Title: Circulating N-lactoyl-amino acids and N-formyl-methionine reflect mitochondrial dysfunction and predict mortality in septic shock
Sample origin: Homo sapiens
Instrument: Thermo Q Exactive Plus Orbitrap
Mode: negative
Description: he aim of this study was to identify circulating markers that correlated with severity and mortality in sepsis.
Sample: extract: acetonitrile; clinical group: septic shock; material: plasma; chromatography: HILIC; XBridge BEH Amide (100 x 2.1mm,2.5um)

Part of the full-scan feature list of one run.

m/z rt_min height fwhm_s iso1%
276.950 9.98 4.6e4 236 -
360.935 9.98 4.5e4 219 -
178.973 10.00 6.7e5 280 -
380.935 10.00 6.3e4 235 -
278.932 10.02 6.2e4 246 -
298.932 10.07 1.5e5 241 -
328.984 10.11 7.3e4 216 -
191.012 10.13 3.8e4 35 -
198.984 10.17 3.6e4 243 -
345.015 10.26 4.7e4 223 -
116.929 10.30 1.0e6 21 -
344.959 10.30 3.8e4 210 -
364.961 10.44 9.5e4 242 -
302.948 10.50 3.5e4 168 -
256.950 10.52 6.9e4 273 -
116.929 10.63 1.1e6 34 -
89.025 10.63 9.5e5 33 -
223.020 10.63 1.7e5 384 -
247.990 10.78 5.5e4 206 -
90.028 10.83 4.2e4 472 -
89.025 10.96 9.7e5 8 -
91.030 10.96 1.6e5 21 -
446.964 11.09 3.5e4 149 -
196.903 11.13 6.5e4 100 -
305.023 11.22 8.3e4 328 -
89.025 11.24 1.1e6 45 -
91.030 11.24 1.6e5 35 -
78.959 11.38 4.8e5 33 -
273.883 11.38 5.1e4 88 -
276.895 11.38 3.9e4 212 -
195.906 11.40 2.7e5 93 9
114.934 11.40 6.6e4 204 -
99.926 11.40 6.0e4 345 -
246.950 11.40 5.8e4 270 -
118.927 11.40 4.4e4 146 -
272.883 11.44 2.3e5 88 -
350.861 11.44 4.3e4 89 -
236.953 11.46 5.2e4 195 -
156.991 11.48 4.1e5 62 -
252.924 11.51 1.5e5 262 -
192.911 11.62 7.9e4 99 -
330.902 11.68 4.2e4 121 -
78.959 11.75 4.4e5 83 -
174.947 11.75 4.4e5 87 -
91.030 11.88 1.5e5 16 -
312.891 11.88 3.7e4 125 -
89.025 11.90 1.0e6 17 -
143.916 11.94 1.7e5 359 -
89.025 12.12 1.0e6 7 -
91.030 12.12 1.3e5 7 -
89.025 12.25 1.0e6 25 -
92.035 12.25 7.9e5 492 -
103.040 12.27 3.0e5 476 5
77.016 12.27 4.6e4 415 -
91.030 12.47 1.2e5 28 -
89.025 12.69 9.5e5 42 -
173.957 12.96 4.4e5 228 -
91.030 12.98 1.1e5 9 -
173.958 13.05 4.9e5 12 -
91.030 13.07 1.2e5 16 -
173.957 13.24 5.2e5 7 -
116.929 13.27 5.2e5 7 -
173.957 13.35 5.3e5 5 -
116.929 13.35 5.2e5 11 -
91.030 13.38 1.2e5 16 -
173.957 13.46 5.2e5 13 -
135.030 13.49 6.9e4 93 -
89.025 13.55 9.3e5 11 -
91.030 13.64 1.3e5 19 -
130.061 13.84 4.4e4 267 -
172.951 13.95 4.3e4 32 -
292.946 14.06 2.6e5 137 -
370.869 14.06 8.5e4 110 -
172.951 14.06 4.9e4 26 -
89.025 14.08 9.8e5 30 -
293.176 14.10 4.1e5 9 20
273.891 14.10 1.3e5 192 -
467.141 14.10 7.2e4 9 19
255.881 14.10 5.0e4 212 -
364.889 14.10 4.4e4 113 -
351.869 14.12 3.7e4 70 -
91.030 14.15 2.6e5 17 -
222.968 14.19 5.6e4 92 -
234.976 14.21 2.8e5 107 -
311.169 14.21 1.9e5 5 -
238.870 14.21 1.7e5 10 -
265.148 14.21 1.6e5 5 -
227.202 14.21 1.4e5 7 -
237.871 14.21 1.3e5 12 -
234.872 14.21 1.2e5 10 -
236.971 14.21 8.5e4 100 -
239.872 14.21 8.1e4 12 -
236.871 14.21 7.9e4 12 -
268.942 14.21 6.0e4 9 -
246.958 14.21 5.5e4 83 -
132.868 14.21 4.9e4 8 -
162.893 14.21 4.8e4 13 -
217.003 14.21 4.4e4 9 -
297.244 14.21 4.4e4 5 -
271.228 14.21 4.3e4 7 -
